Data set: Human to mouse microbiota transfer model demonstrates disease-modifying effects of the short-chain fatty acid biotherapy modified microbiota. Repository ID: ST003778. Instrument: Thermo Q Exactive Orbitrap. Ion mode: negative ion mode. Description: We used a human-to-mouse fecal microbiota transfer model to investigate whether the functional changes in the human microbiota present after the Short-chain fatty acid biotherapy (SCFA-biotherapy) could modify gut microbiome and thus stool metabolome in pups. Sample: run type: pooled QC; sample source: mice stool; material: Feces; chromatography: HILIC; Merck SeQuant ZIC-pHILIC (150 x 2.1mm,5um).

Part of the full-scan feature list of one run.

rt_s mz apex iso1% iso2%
735 308.101 5.8e5 - -
735 329.111 5.6e5 - -
735 353.146 4.0e5 - -
735 345.079 3.3e5 - -
736 153.039 1.5e6 - -
736 215.093 7.9e5 - -
736 210.069 5.0e5 - -
736 188.093 4.6e5 - -
736 268.013 3.8e5 - -
736 157.062 3.2e5 - -
737 569.114 8.1e5 - -
737 201.077 7.0e5 - -
737 316.066 6.4e5 - -
737 219.051 5.9e5 - -
737 233.078 3.2e5 - -
738 383.025 8.1e5 21 53
738 328.116 6.2e5 - -
738 413.080 3.5e5 - -
738 248.059 3.4e5 - -
738 362.128 3.4e5 - -
738 555.135 2.7e5 - -
739 275.077 2.7e6 - -
739 240.088 7.1e5 - -
739 192.042 2.8e5 - -
739 160.061 1.7e6 - -
739 239.115 1.4e6 - -
739 181.018 6.7e5 - -
739 259.093 4.8e5 - -
739 385.092 4.8e5 - -
739 317.099 3.4e5 - -
739 344.146 3.3e5 - -
740 204.051 8.5e5 - -
740 289.105 6.4e5 - -
740 176.057 5.6e5 - -
740 386.240 5.5e5 - -
740 458.153 4.1e5 - -
740 255.040 4.1e5 - -
740 293.069 4.0e5 - -
740 132.067 2.8e5 - -
741 511.085 1.5e6 23 -
741 272.125 1.1e6 - -
741 205.083 6.7e5 - -
741 219.032 4.5e5 - -
741 396.127 3.0e5 - -
742 122.085 1.5e6 - -
742 284.076 6.7e5 - -
742 387.140 5.7e5 - -
742 259.071 4.5e5 - -
742 372.224 4.3e5 - -
742 355.162 3.0e5 - -
742 246.109 2.8e5 - -
743 173.082 1.8e6 - -
743 216.099 1.5e6 - -
743 152.986 7.1e5 - -
743 401.168 6.4e5 - -
743 122.968 5.9e5 - -
743 166.044 4.2e5 - -
743 309.061 3.7e5 - -
743 291.073 3.6e5 - -
743 188.939 3.3e5 - -
743 412.147 2.7e5 - -
744 315.085 3.9e5 - -
745 290.123 5.8e5 - -
746 373.209 2.8e5 - -
747 150.042 1.6e6 - -
747 269.068 7.7e5 - -
747 338.110 3.2e5 - -
747 222.008 3.0e5 - -
748 264.060 7.1e5 - -
748 210.078 6.3e5 - -
748 283.068 5.7e5 - -
748 315.120 3.7e5 - -
748 114.020 3.2e5 - -
748 417.129 2.7e5 - -
749 171.041 1.7e6 - -
749 233.103 1.6e6 - -
749 187.109 1.5e6 - -
749 563.140 1.3e6 40 -
749 320.099 1.1e6 - -
749 227.067 4.3e5 - -
749 198.077 3.6e5 - -
749 283.082 3.6e5 - -
749 583.196 3.5e5 - -
749 259.082 5.3e5 - -
749 341.099 4.3e5 - -
749 210.088 3.3e5 - -
749 208.062 3.0e5 - -
749 208.047 2.7e5 - -
750 137.035 7.0e5 - -
750 174.041 4.6e5 - -
750 202.036 3.7e5 - -
750 284.125 2.9e5 - -
750 338.089 2.7e5 - -
751 191.020 1.3e6 - -
751 185.012 1.3e6 - -
751 258.098 1.2e6 - -
751 197.056 3.5e5 - -
751 255.099 3.2e5 - -
751 220.073 3.2e5 - -
751 211.061 3.0e5 - -
